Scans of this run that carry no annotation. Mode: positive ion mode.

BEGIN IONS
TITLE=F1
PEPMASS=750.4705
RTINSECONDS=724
685.433 100
709.379 76
711.380 49
686.437 38
710.378 34
712.382 19
746.845 15
713.392 10
226.950 10
158.965 10
663.454 7
747.872 7
447.896 7
687.444 7
693.357 7
444.882 6
566.883 6
685.566 6
END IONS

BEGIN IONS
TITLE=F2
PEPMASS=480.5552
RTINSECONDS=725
256.324 100
411.087 20
429.230 20
200.248 20
158.998 19
435.411 19
441.395 17
475.909 17
478.417 17
135.147 17
175.070 17
401.792 17
218.767 17
227.006 17
121.128 16
186.233 15
228.287 15
END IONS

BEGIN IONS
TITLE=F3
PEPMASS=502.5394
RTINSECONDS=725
227.007 100
184.934 76
364.020 73
363.015 61
471.893 53
301.250 51
162.980 50
159.003 47
438.306 46
295.018 44
437.336 44
211.123 40
459.359 39
302.011 38
456.935 38
499.485 36
228.009 34
END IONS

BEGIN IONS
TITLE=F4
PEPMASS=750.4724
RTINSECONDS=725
685.600 100
709.551 73
710.554 39
711.545 38
686.610 16
747.029 14
227.005 13
748.037 11
712.551 11
687.605 8
655.467 7
431.010 6
448.035 6
685.761 5
568.452 5
713.559 5
678.667 5
269.162 5
END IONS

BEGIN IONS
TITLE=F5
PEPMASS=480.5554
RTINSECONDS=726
235.779 100
322.187 98
331.343 98
372.342 94
357.312 92
457.293 92
159.041 84
389.364 84
235.244 80
227.066 78
409.888 72
END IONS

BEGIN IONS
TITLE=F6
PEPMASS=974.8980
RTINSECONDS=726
227.063 100
466.761 39
494.806 38
567.169 32
839.253 31
771.226 25
703.208 25
495.809 23
431.119 23
159.045 21
363.109 19
704.212 19
773.230 17
907.268 14
499.142 14
364.106 13
467.767 11
468.788 11
END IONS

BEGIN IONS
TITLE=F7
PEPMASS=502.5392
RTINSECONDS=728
227.066 100
500.766 85
159.045 70
253.010 69
259.163 55
454.092 47
184.981 45
228.080 45
229.077 44
364.110 43
389.051 42
434.518 42
497.382 40
365.116 39
419.079 38
167.928 36
323.324 36
375.317 36
END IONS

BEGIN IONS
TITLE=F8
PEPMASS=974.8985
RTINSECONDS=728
466.769 100
431.131 69
494.817 60
227.067 58
499.152 34
363.114 31
467.778 25
295.089 21
839.257 21
635.201 20
703.222 18
495.814 17
941.328 14
468.774 14
567.182 14
908.317 12
771.240 12
310.296 11
END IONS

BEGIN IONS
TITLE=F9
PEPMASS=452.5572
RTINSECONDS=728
385.370 100
393.346 69
450.971 65
227.064 63
190.086 62
449.523 62
259.157 57
436.699 55
258.276 54
END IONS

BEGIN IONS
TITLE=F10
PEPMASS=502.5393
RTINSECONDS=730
227.007 100
228.010 98
320.945 50
295.015 41
133.023 39
159.003 38
384.036 37
435.508 37
228.159 36
296.011 36
369.260 35
437.325 35
454.108 34
363.007 33
433.015 33
433.517 31
466.434 31
500.559 31
END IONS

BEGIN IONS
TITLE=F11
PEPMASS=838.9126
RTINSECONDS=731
227.007 100
703.031 42
567.029 36
431.019 32
635.032 24
363.013 18
295.012 16
159.002 14
499.033 12
568.021 11
173.165 10
593.419 9
572.980 9
771.667 9
217.269 8
286.101 8
215.092 8
534.386 7
END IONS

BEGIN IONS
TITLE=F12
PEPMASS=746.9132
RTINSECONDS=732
709.551 100
710.557 41
711.554 33
227.008 24
675.811 21
311.165 9
658.713 9
137.105 9
159.003 9
745.009 8
478.462 8
208.995 8
135.035 8
298.986 8
692.078 8
390.341 8
473.036 8
582.945 8
END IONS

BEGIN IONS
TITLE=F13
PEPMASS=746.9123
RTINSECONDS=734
709.550 100
710.553 46
227.006 22
745.013 13
159.000 11
693.524 11
200.999 10
228.013 10
711.556 8
473.030 7
348.377 7
675.804 6
448.008 6
683.688 6
157.024 6
577.995 6
242.299 6
397.927 6
END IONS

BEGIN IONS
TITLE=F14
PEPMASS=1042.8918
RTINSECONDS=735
227.060 100
363.098 56
431.114 50
907.264 36
771.214 27
159.035 18
567.160 17
839.230 16
499.137 15
636.199 13
257.224 12
894.190 10
219.034 10
229.069 10
365.098 9
635.525 9
975.331 9
773.220 9
END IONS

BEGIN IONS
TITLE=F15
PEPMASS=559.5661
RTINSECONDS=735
353.069 100
219.022 94
159.041 87
227.061 74
526.577 51
372.766 48
557.636 48
557.721 46
253.725 45
279.334 44
423.307 43
149.006 42
217.026 41
365.143 40
509.680 40
536.534 40
556.681 40
228.061 39
END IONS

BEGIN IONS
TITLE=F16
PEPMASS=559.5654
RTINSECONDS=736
353.067 100
357.320 89
557.719 89
300.048 66
492.444 64
516.754 64
355.052 63
331.002 62
159.040 58
217.026 57
227.068 54
312.679 54
518.516 53
367.074 51
535.528 51
557.816 51
363.097 50
209.252 49
END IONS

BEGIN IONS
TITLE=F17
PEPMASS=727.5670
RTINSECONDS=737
685.764 100
686.767 49
687.770 13
688.771 4
703.792 3
227.058 2
159.194 2
622.380 2
253.000 1
363.100 1
685.623 1
159.033 1
201.048 1
593.125 1
219.034 1
590.453 1
686.858 1
307.332 1
END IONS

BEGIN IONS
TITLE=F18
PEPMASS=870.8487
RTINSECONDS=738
227.059 100
363.102 34
431.118 34
567.159 28
219.031 15
703.210 14
295.078 14
313.335 10
319.374 10
592.580 10
307.339 10
495.794 10
597.579 10
621.622 10
559.536 9
686.765 9
159.042 9
344.098 9
END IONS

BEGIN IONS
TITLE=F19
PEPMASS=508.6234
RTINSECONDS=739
439.359 100
506.803 76
506.812 58
506.785 56
304.227 46
371.339 46
227.055 45
253.997 42
251.282 41
452.976 41
97.030 40
232.231 40
229.072 39
159.033 38
375.183 38
160.044 37
295.070 37
313.295 37
END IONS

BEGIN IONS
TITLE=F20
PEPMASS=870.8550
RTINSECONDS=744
227.006 100
363.012 29
567.029 23
431.017 18
159.002 16
228.006 11
703.023 11
156.176 9
565.053 9
868.034 9
430.729 8
602.362 8
237.170 8
419.035 8
509.705 8
287.233 8
530.966 8
666.988 8
END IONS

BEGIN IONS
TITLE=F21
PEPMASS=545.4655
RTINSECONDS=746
361.407 100
543.636 83
526.797 75
425.517 72
270.271 66
431.119 66
450.772 66
271.107 63
467.732 63
61.055 62
334.111 61
543.388 61
146.187 58
183.051 58
293.345 58
421.867 58
217.024 56
363.106 54
END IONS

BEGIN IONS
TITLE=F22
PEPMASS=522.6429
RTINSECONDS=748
520.832 100
227.061 45
519.818 34
281.881 32
321.022 27
389.049 23
295.081 21
363.002 20
413.828 20
517.093 20
330.063 19
453.710 19
390.809 18
477.338 18
510.664 18
205.229 17
421.086 16
257.278 16
END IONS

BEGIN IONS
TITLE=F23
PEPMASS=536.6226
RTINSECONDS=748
431.114 100
472.022 99
159.038 87
492.780 80
454.000 65
534.853 64
130.050 61
307.384 60
371.342 58
149.108 57
227.061 56
266.083 56
285.956 54
337.082 54
331.015 52
313.387 51
469.681 50
523.025 50
END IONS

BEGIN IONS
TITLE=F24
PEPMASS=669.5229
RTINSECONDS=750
227.006 100
363.012 47
431.017 37
159.002 21
499.013 19
311.367 15
433.017 15
636.037 14
567.022 14
229.016 12
299.325 12
136.143 11
630.543 10
553.472 10
162.987 9
465.335 9
258.069 9
283.356 9
END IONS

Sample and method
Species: Cyanobacteria
Mass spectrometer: maXis
Preparation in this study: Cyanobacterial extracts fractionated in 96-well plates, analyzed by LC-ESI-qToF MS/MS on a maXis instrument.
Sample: method: LC-ESI-qToF MS/MS, maXis
Dataset: Cyanobacteria
